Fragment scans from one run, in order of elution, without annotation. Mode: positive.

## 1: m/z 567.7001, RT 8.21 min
129.0742/29.63
221.1184/22.74
226.9504/35.01
300.8890/35.61
331.2095/37.71
342.9514/22.74
483.2682/27.84
507.2314/30.23
566.0241/34.12
567.6943/100.00

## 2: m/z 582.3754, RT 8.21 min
103.0347/26.82
109.0569/30.80
117.0908/25.50
199.0235/23.51
239.1769/28.48
256.1625/39.41
331.2072/28.81
527.6796/26.15
580.6826/24.83
582.3755/100.00

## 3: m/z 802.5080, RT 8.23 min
108.0814/8.20
186.1179/4.53
255.2137/4.41
301.3115/4.10
389.2475/4.65
461.1761/4.22
608.2320/4.28
711.4006/4.71
770.4903/4.10
802.5072/100.00

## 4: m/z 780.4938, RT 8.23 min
87.0456/3.04
108.0833/3.81
115.0735/4.02
117.0897/4.05
157.1025/2.79
233.1786/3.04
438.1015/2.79
751.4988/4.92
751.9922/3.32
780.4928/100.00

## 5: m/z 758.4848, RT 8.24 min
103.0401/3.13
108.0853/2.73
117.0910/4.57
175.1339/2.57
409.2136/2.86
717.7078/2.83
729.4832/3.95
729.9792/3.42
755.8219/2.47
758.4829/100.00

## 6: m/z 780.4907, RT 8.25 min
103.0375/2.20
117.0876/5.22
157.1165/2.94
175.1315/2.68
186.1191/3.20
233.1660/2.42
325.2530/2.54
446.2796/2.82
751.9831/2.25
780.4898/100.00

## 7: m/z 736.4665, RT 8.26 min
108.0856/4.55
115.0713/2.91
117.0922/3.21
157.1195/2.93
175.1275/3.85
325.2028/2.68
405.2636/2.82
700.9601/3.85
707.4578/4.78
736.4634/100.00

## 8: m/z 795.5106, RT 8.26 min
118.0961/4.12
166.0856/3.79
479.2458/3.75
485.3535/5.18
756.4698/4.72
758.4731/5.23
791.4777/4.16
791.9972/5.69
792.4850/4.58
795.5111/100.00

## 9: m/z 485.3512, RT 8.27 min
80.9461/6.08
87.0432/6.95
116.9968/6.34
187.1498/5.39
267.0492/5.21
300.8680/7.47
305.1522/6.17
386.8410/5.82
483.3738/7.56
485.3510/100.00

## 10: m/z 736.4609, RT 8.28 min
115.0733/1.73
117.0865/3.70
157.1179/1.65
175.1286/3.05
347.1571/1.70
405.2038/1.82
695.4088/1.66
707.4506/3.78
707.9656/4.02
736.4612/100.00

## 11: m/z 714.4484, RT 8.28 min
99.0775/4.28
103.0364/2.52
115.0689/2.39
117.0880/2.43
175.1289/2.41
554.8718/2.37
685.4362/3.40
685.9349/4.30
712.4253/3.23
714.4479/100.00

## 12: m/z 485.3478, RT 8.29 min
80.9492/9.63
87.0408/6.89
99.0741/6.89
159.0300/6.99
217.2442/7.90
218.9646/7.90
297.0886/6.99
300.8695/8.81
482.3202/7.29
485.3483/100.00

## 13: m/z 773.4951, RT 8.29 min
131.0749/3.72
157.0955/5.74
610.9042/3.56
693.6610/4.00
736.4523/6.02
736.4851/6.18
736.9446/4.57
770.4636/3.96
771.4587/4.57
773.4940/100.00

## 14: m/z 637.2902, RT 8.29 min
147.1112/39.58
337.0124/72.90
393.0742/26.76
525.1661/27.56
581.2319/66.65
582.2368/49.83
634.4092/86.72
634.9111/100.00
635.4141/41.67
637.2905/32.37

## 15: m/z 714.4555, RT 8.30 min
108.0845/1.81
117.0900/2.40
361.1832/2.10
477.2635/1.79
685.4559/5.21
685.9583/2.98
686.4619/1.82
709.4221/1.67
711.4155/2.26
714.4547/100.00

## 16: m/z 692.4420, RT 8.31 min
103.0378/3.70
117.0900/3.97
175.1304/2.65
635.0735/5.01
656.4205/2.99
663.4435/3.34
663.9306/5.48
664.4349/3.12
689.4273/2.75
692.4411/100.00

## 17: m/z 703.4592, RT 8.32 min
103.0381/57.73
117.0893/69.45
226.9530/57.26
361.1766/81.67
419.2217/100.00
477.2536/85.91
478.2486/59.13
536.2949/57.26
651.3856/84.04
659.2788/65.71

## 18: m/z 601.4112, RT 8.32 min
97.0611/26.33
115.0743/31.65
117.0885/28.19
313.1978/40.42
389.2418/89.62
429.2772/28.99
447.2854/100.00
507.3326/26.86
542.0145/32.70
563.3713/39.87

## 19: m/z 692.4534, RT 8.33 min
117.0912/1.58
161.0766/1.26
317.1554/1.67
375.2010/1.98
376.2030/1.34
635.0900/1.86
663.4518/2.96
663.9500/2.38
664.4417/2.49
692.4527/100.00

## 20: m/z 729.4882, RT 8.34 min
121.0300/3.37
157.1183/3.15
175.1331/6.62
233.1801/2.93
449.2709/3.09
692.4512/4.38
692.9565/3.18
693.4533/4.35
726.4693/3.81
729.4875/100.00

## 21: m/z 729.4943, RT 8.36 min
131.0749/5.84
177.1138/3.83
306.2813/6.17
331.2122/3.40
659.2957/3.73
681.4532/3.07
692.4543/9.93
692.9737/2.80
693.4534/3.20
729.4943/100.00

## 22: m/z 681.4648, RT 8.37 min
103.0413/51.76
117.0943/100.00
375.2029/62.65
389.2517/57.57
491.2856/42.41
607.3650/61.47
620.7523/43.19
665.4084/78.22
679.4500/71.97
679.7849/52.93

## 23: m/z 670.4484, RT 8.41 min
331.1946/3.00
419.2690/2.93
448.2596/4.02
610.0741/2.95
610.7560/3.12
641.4437/6.51
641.9486/4.19
642.4518/5.36
667.4116/6.14
670.4496/100.00

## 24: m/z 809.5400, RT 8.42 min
103.0430/2.62
131.0724/3.47
157.1214/3.54
186.1378/2.79
233.1798/4.59
255.1594/2.72
335.1986/3.57
609.3505/3.77
807.5322/3.15
809.5401/100.00

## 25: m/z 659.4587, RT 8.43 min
117.0576/76.22
175.1006/86.04
255.1643/68.55
371.2569/86.04
389.2201/88.13
390.2292/80.42
563.3545/71.34
601.4051/100.00
655.9297/87.40
657.4781/70.61

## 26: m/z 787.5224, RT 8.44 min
101.0964/2.28
117.0915/3.52
169.1064/1.99
175.1358/2.35
233.1832/2.01
275.1145/3.07
313.2046/2.30
623.3568/2.30
758.5027/2.09
787.5229/100.00

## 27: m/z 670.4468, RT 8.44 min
115.0772/4.41
157.1063/4.80
343.2280/3.99
447.2532/3.61
610.0731/5.53
641.4384/9.17
641.9343/4.45
661.4604/3.57
667.4122/3.57
670.4473/100.00

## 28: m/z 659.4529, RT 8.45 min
117.0554/52.00
117.0918/100.00
151.0925/44.85
188.1094/65.04
313.2079/48.44
389.2172/76.22
447.2574/87.89
505.3123/43.51
657.4486/79.83
659.4547/49.32

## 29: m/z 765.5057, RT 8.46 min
108.0868/3.68
175.1353/4.67
389.2513/2.40
447.2892/2.16
604.4202/2.08
736.5001/4.13
737.0045/2.77
737.5013/4.39
753.4585/2.08
765.5046/100.00

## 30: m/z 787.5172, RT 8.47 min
117.0928/3.64
175.1329/2.49
275.1700/3.02
331.2073/3.38
447.2987/3.33
507.2719/2.67
519.3372/2.78
664.7791/2.36
779.5265/2.36
787.5156/100.00

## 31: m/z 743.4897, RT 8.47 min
108.0847/3.41
117.0910/2.93
175.1360/2.10
389.2456/1.84
593.3534/1.73
651.3893/2.25
683.4557/4.05
684.1115/2.37
714.9771/3.21
743.4907/100.00

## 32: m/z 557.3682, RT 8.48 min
102.0696/37.21
131.0756/34.80
153.0873/42.05
177.1120/33.35
301.2124/100.00
302.2171/48.80
307.1668/34.32
418.2545/35.28
534.3419/35.28
557.3676/87.96

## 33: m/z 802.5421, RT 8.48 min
186.1224/2.81
280.1854/2.89
331.2037/3.10
447.3118/3.50
547.3518/3.17
712.4489/2.96
765.5044/3.25
800.0165/3.46
800.6248/2.89
802.5385/100.00

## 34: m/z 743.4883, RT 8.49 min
87.0475/2.09
108.0809/2.11
117.0906/4.03
175.1367/1.87
363.1530/2.11
393.2128/2.02
505.3322/2.18
714.4786/2.23
715.4860/1.94
743.4869/100.00

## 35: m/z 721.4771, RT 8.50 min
87.0489/1.71
117.0906/2.49
157.1247/1.81
233.1756/2.09
387.2281/2.53
447.2946/2.65
692.4775/3.54
692.9752/2.53
719.1143/2.13
721.4727/100.00

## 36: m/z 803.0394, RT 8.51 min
115.0720/5.03
117.0951/5.66
157.1272/4.14
327.2296/4.40
403.2274/5.03
405.1559/5.24
719.4888/5.03
766.0051/4.93
801.5146/12.16
803.0375/100.00

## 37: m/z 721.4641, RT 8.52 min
108.0847/3.49
157.1211/1.66
313.1933/2.22
317.1508/1.78
318.1607/1.74
389.2442/1.61
664.0804/1.93
691.8485/1.72
692.4572/3.61
721.4634/100.00

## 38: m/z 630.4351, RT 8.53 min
115.0717/22.30
117.0899/76.07
175.1307/24.83
313.1930/52.20
314.2023/26.44
327.2191/28.96
389.2481/100.00
447.2889/91.75
505.3285/83.20
563.3702/88.53

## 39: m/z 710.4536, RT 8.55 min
103.0352/70.26
233.1676/78.37
317.1380/66.50
375.1859/61.08
433.2234/100.00
649.3842/94.04
650.0573/68.12
654.0927/61.08
665.3879/68.65
708.0911/69.19

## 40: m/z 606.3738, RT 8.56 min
115.0729/13.76
117.0858/19.04
327.2137/11.05
389.2332/12.04
447.2818/11.67
481.2316/13.02
551.3546/10.81
604.3597/14.62
604.4548/11.91
606.3746/100.00

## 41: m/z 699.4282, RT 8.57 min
115.0701/6.40
117.0833/4.06
175.1226/5.26
639.3844/7.45
639.7354/6.79
644.0585/4.21
670.4237/8.42
670.9258/4.17
671.9207/4.45
699.4272/100.00

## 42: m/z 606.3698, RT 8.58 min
115.0711/11.56
117.0879/9.65
327.2130/13.77
389.2264/13.06
437.2131/9.75
447.2742/12.46
505.3161/9.45
603.6768/21.91
604.3703/9.85
606.3687/100.00

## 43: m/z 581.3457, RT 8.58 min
301.1942/23.65
313.1917/26.72
327.2162/29.08
389.2358/31.67
447.2734/33.34
448.2922/24.12
498.2835/27.90
505.3114/74.96
579.3355/26.01
581.3432/100.00

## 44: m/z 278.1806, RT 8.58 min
91.0502/31.30
105.0657/58.94
117.0631/27.49
149.0181/97.85
178.0710/28.15
191.0769/48.34
192.0850/24.01
204.0833/26.00
218.0993/100.00
233.1217/28.15

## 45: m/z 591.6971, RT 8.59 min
91.0516/11.85
117.0862/16.30
230.1457/10.86
313.1852/11.73
331.2030/13.83
429.2580/10.99
505.3134/12.22
509.2758/12.10
589.0059/19.14
591.6907/100.00

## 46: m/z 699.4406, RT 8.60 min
244.1629/2.62
389.2047/2.60
447.2455/3.60
447.2704/4.05
640.0681/4.07
670.4360/3.89
670.9391/3.31
671.4460/2.73
679.4067/2.64
699.4415/100.00

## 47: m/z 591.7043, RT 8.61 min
117.0878/21.70
144.0744/11.51
331.2011/12.95
389.2361/10.79
407.2079/12.11
437.2190/11.27
447.2779/16.54
461.2490/10.30
567.3406/12.11
591.7039/100.00

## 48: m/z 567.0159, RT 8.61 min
99.0798/22.67
117.0893/26.54
226.9478/18.21
300.8743/22.09
322.8602/18.60
373.2231/21.90
389.2423/25.96
505.3125/22.86
547.3404/20.73
567.0086/100.00

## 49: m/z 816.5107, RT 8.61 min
99.0778/2.66
103.0376/2.40
117.0862/2.94
157.1236/3.00
389.2430/2.83
621.3886/2.89
740.4233/2.46
787.5035/2.57
788.5059/3.46
816.5114/100.00

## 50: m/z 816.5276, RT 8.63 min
108.0827/5.18
117.0922/2.69
175.1306/4.32
186.1252/3.98
217.1161/2.19
565.3117/2.29
681.4113/2.93
787.5179/2.96
788.0185/3.89
816.5258/100.00

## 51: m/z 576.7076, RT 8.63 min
117.0890/10.60
175.1294/10.73
338.1708/10.60
389.2478/10.73
407.2318/10.34
407.2794/10.86
447.2792/12.70
505.3382/20.42
557.3660/10.47
576.7086/100.00

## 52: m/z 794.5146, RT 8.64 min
117.0906/3.50
137.1041/4.21
175.1306/4.07
233.1718/3.07
419.2197/2.75
463.2924/2.61
766.0042/3.90
791.3982/3.56
792.5170/3.12
794.5143/100.00

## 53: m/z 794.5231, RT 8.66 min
97.0669/3.90
108.0874/6.04
117.0909/3.23
175.1337/4.62
255.1522/2.54
347.1679/2.49
463.2526/2.47
505.3400/2.98
792.1940/2.47
794.5227/100.00

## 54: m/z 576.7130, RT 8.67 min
325.2423/9.75
331.1956/11.21
445.2905/14.15
447.3055/13.76
475.2826/11.48
505.3342/12.82
523.3093/9.34
545.3653/11.48
570.3491/10.14
576.7116/100.00

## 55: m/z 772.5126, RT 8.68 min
103.0383/2.64
115.0760/2.05
117.0913/2.50
175.1346/3.37
678.4418/1.98
713.1323/2.29
743.5029/3.17
744.4951/2.02
747.4852/2.41
772.5100/100.00

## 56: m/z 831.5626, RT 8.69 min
117.0894/4.30
233.1781/4.30
306.1642/4.34
313.7061/3.29
331.2117/4.99
537.3340/3.41
760.8671/3.10
828.5226/4.57
828.5844/4.18
831.5588/100.00

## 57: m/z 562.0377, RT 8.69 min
133.0930/18.81
313.2023/21.70
389.2443/13.93
390.2544/16.64
405.2096/15.01
559.3744/15.92
559.4361/18.81
560.0302/14.28
560.3628/18.44
562.0400/100.00

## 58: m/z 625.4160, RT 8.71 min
115.0760/10.75
157.1284/8.15
371.2458/9.27
469.2831/8.03
540.0138/9.64
622.0350/35.94
622.7316/8.28
623.0427/12.42
623.3869/11.00
625.4142/100.00

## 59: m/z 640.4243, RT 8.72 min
313.2041/13.61
447.2963/15.09
455.2817/10.16
549.3605/10.06
581.0532/12.13
585.4088/11.54
615.7208/13.42
637.7325/11.44
638.7251/9.96
640.4246/100.00

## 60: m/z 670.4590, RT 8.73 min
99.0809/1.19
447.2918/1.55
505.3371/1.39
610.0817/1.67
621.4239/1.23
623.3584/1.23
626.0760/1.20
626.4086/1.19
668.7488/1.22
670.4586/100.00

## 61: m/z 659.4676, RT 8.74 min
117.0927/74.85
175.1316/52.49
331.2111/77.64
371.2446/38.18
389.2533/100.00
447.2965/74.37
505.3413/75.15
563.3788/56.30
621.4203/50.24
622.4137/39.45

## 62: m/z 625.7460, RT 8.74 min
157.1232/9.04
419.2586/8.11
425.2555/8.05
447.2939/8.36
505.3369/8.23
622.0356/10.91
623.0381/19.14
623.3788/13.47
624.0397/8.05
625.7422/100.00

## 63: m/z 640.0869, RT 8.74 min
157.1061/5.41
381.1775/5.34
433.2431/6.30
542.8322/7.57
581.0690/7.32
585.3989/7.57
596.3867/7.57
637.4050/9.99
638.4012/8.91
640.0840/100.00

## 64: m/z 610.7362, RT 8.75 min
87.0441/8.96
117.0924/10.79
331.2058/12.34
389.2147/11.23
447.2850/7.93
476.7721/7.64
537.3371/9.69
608.0458/12.56
608.3757/9.62
610.7327/100.00

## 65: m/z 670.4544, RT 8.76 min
115.0765/1.45
117.0900/1.32
157.1242/1.60
175.1335/1.50
331.2112/1.93
389.2513/2.20
563.3787/1.82
625.7322/1.34
668.7449/1.94
670.4548/100.00

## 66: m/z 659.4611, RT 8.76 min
117.0908/100.00
118.0940/33.96
331.2122/34.40
389.2495/72.17
447.2923/76.81
487.3200/32.28
505.3307/72.80
563.3711/58.45
600.3959/32.69
621.4230/50.20

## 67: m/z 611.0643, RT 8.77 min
115.0772/8.72
175.1302/7.44
255.1588/7.44
391.1949/9.06
505.3249/7.30
563.3417/7.57
586.0477/8.99
608.3888/11.09
609.0548/8.92
611.0636/100.00

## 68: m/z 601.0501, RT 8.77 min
117.0898/24.93
331.2051/15.32
389.2415/20.12
393.2501/16.37
447.2929/26.58
468.7877/18.93
505.3329/16.52
581.3867/18.63
581.7119/18.47
601.0490/100.00

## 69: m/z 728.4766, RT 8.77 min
108.0827/3.31
117.0923/2.63
361.2188/2.29
391.2578/2.46
673.7762/3.28
699.4722/3.63
699.9824/3.23
703.8024/2.86
704.1155/4.72
728.4767/100.00

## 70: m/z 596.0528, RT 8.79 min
117.0909/8.71
184.8930/7.74
255.1517/8.92
363.1654/7.46
447.2907/13.07
475.2921/8.36
506.3441/9.19
593.3543/9.54
594.0302/7.61
596.0492/100.00

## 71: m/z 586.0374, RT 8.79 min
115.0750/17.15
175.0989/13.83
313.1982/17.15
374.1952/14.76
447.2884/21.68
496.3203/17.02
505.3279/12.77
523.3126/14.23
566.7039/14.49
586.0340/100.00

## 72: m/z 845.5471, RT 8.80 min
175.1323/8.78
186.1196/2.83
278.9413/3.09
302.8467/3.81
389.2443/4.71
739.4601/3.84
808.6032/3.47
816.5458/2.83
833.2830/2.75
845.5459/100.00

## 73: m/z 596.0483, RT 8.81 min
79.0527/5.35
255.1568/5.40
378.2069/5.30
393.2041/6.74
447.2886/4.99
505.3255/7.98
582.3431/4.48
593.6770/8.18
594.0367/6.69
596.0459/100.00

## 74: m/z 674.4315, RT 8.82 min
99.0790/11.58
615.0688/7.93
619.4000/5.98
641.9274/6.87
670.9455/28.22
671.4502/28.56
671.7455/7.98
671.9537/14.38
672.4421/8.91
674.4294/100.00

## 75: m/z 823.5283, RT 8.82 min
157.1204/2.80
175.1314/4.24
186.1204/3.27
233.1658/2.86
291.2205/3.48
447.2857/2.80
785.3870/2.80
794.5200/3.15
797.5286/2.89
823.5289/100.00

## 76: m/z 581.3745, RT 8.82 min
301.1425/12.45
421.2443/8.81
447.2852/8.04
519.3243/7.70
523.3083/7.70
570.6710/7.70
578.6829/14.99
579.3585/11.09
579.6934/10.16
581.3737/100.00

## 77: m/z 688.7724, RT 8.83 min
255.1534/12.35
447.2823/15.33
629.4139/17.97
629.7517/31.09
630.0714/36.39
630.4095/12.57
669.3347/13.12
685.4372/11.36
686.7416/12.13
688.7712/100.00

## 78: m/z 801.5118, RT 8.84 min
117.0917/2.70
175.1311/3.77
361.2122/2.17
389.2502/2.03
419.2138/2.80
651.3835/2.09
765.9935/2.17
768.4834/2.03
799.4609/2.60
801.5124/100.00

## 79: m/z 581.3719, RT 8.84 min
89.0577/8.90
313.2073/6.34
483.2920/6.16
483.7903/9.99
505.3214/12.13
523.3074/5.97
556.6599/7.56
578.9990/8.04
579.3348/8.90
581.3676/100.00

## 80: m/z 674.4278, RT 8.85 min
117.0896/9.75
614.7277/8.85
615.0676/9.48
615.3929/15.13
670.9460/14.78
671.4419/25.26
671.9418/6.86
672.4421/9.95
672.5587/7.12
674.4260/100.00

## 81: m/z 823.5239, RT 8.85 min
117.0888/3.43
157.1185/2.38
175.1322/8.09
177.1085/2.55
256.9550/2.24
664.7460/2.24
703.4316/2.16
782.1490/3.52
820.4967/2.30
823.5242/100.00

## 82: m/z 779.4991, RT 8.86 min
108.0798/2.36
117.0879/2.61
161.0781/2.65
186.1220/2.99
233.1711/2.32
291.2087/2.36
505.3242/2.34
722.4590/3.81
750.9923/2.70
779.4991/100.00

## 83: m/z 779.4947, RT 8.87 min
103.0361/2.85
108.0822/2.44
117.0872/2.39
175.1289/2.12
433.2419/2.26
722.4503/2.06
723.4328/1.99
750.4892/3.26
776.9225/2.32
779.4960/100.00

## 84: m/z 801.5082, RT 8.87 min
103.0358/3.99
117.0864/2.94
137.0977/3.46
361.1885/2.28
389.2436/3.33
505.3272/3.10
752.8113/3.69
753.4696/2.89
773.5284/2.66
801.5080/100.00

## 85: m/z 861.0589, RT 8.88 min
117.0859/7.29
175.1249/4.04
237.1262/3.89
345.1759/4.24
794.5236/4.59
857.5921/4.59
858.5776/4.04
859.3978/4.54
859.5240/20.62
861.0579/100.00

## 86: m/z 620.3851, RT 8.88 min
133.0821/17.48
393.9543/20.06
405.2369/22.08
410.2410/15.17
449.2507/17.61
455.9774/18.30
477.9784/25.46
493.2898/14.77
539.9896/31.57
620.3788/100.00

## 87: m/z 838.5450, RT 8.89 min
117.0884/4.59
133.0863/4.27
175.1268/2.13
226.9506/2.21
233.1671/2.25
389.2448/1.98
447.2849/2.32
609.3659/2.54
835.5083/3.92
838.5425/100.00

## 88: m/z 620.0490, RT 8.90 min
89.0574/17.58
177.1067/18.70
319.1280/16.33
361.2075/15.09
366.2168/15.47
391.1838/14.84
415.9608/15.21
477.9761/35.67
539.9974/18.33
620.0500/100.00

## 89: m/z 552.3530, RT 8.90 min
115.0708/23.23
133.0824/19.29
175.1278/16.73
240.9105/32.85
332.2083/22.24
377.2007/17.91
389.2406/16.73
523.2908/19.09
550.6166/16.53
552.3466/100.00

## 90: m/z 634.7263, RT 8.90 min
144.0699/19.75
158.9602/20.60
352.2067/17.77
371.2324/21.02
389.2467/24.83
447.2554/18.76
505.3184/20.73
615.7241/18.33
630.7247/16.93
634.7249/100.00

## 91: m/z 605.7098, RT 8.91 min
185.1984/8.86
194.1229/8.56
309.1120/8.66
345.1725/8.56
377.1741/8.56
388.2277/10.49
389.2427/12.73
477.3236/9.68
603.4064/9.98
605.7053/100.00

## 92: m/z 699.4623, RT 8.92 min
117.0875/1.26
175.1297/1.70
389.2383/1.58
447.2831/1.32
448.2838/1.02
505.3238/1.34
563.3610/1.68
674.4199/1.15
679.4408/1.29
699.4614/100.00

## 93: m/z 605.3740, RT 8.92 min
359.2106/13.46
361.2167/12.02
389.2421/11.57
391.2210/16.13
476.2929/10.79
505.3317/11.46
519.2953/11.35
586.3659/13.91
603.3976/11.02
605.3763/100.00

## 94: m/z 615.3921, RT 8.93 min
117.0872/8.04
197.1104/7.28
367.1880/9.88
396.2101/7.41
432.2576/7.54
465.2511/8.04
477.2825/8.61
613.0374/7.98
613.7190/8.17
615.3887/100.00

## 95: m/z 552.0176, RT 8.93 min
117.0866/20.80
175.0951/14.64
242.8422/18.50
313.1982/18.88
351.2415/18.50
389.2343/21.76
447.3125/15.60
450.2673/15.40
489.8900/14.84
552.0172/100.00

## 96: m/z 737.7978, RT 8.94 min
133.0822/9.86
678.4401/9.78
682.7858/15.36
699.4605/19.81
699.9641/10.98
707.4280/9.95
722.7787/9.86
735.4725/17.41
735.9802/10.38
737.7953/100.00

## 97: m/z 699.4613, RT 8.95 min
89.0576/1.35
117.0873/1.42
175.1293/1.88
389.2447/1.64
447.2836/2.14
505.3242/1.18
506.3255/1.46
621.4067/1.88
679.4510/1.51
699.4629/100.00

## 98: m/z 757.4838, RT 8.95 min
108.0827/2.85
389.2424/2.67
505.2996/3.80
563.3237/3.13
698.1254/2.78
708.4632/2.78
728.4734/3.01
728.9835/5.02
729.4872/4.97
757.4836/100.00

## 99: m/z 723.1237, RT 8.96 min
188.0966/8.81
375.2251/8.89
417.2512/8.89
663.4197/8.09
663.7649/12.14
669.3701/7.87
720.4774/11.56
720.9612/16.19
721.4724/62.94
723.1192/100.00

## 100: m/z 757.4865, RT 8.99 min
108.0805/6.53
117.0875/6.98
175.1302/5.03
361.2136/5.74
371.2368/4.65
389.2389/6.49
419.2419/4.58
679.4305/6.64
755.4344/4.92
757.4835/100.00

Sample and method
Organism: Mus musculus
Acquired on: maXis
Study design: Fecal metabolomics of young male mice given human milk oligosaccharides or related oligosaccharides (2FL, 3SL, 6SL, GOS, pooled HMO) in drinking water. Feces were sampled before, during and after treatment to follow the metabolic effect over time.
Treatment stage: Post-treatment
Treatment: pHMO in drinking water
Method: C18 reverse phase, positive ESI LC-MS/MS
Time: day after treatment: d17
Material: feces
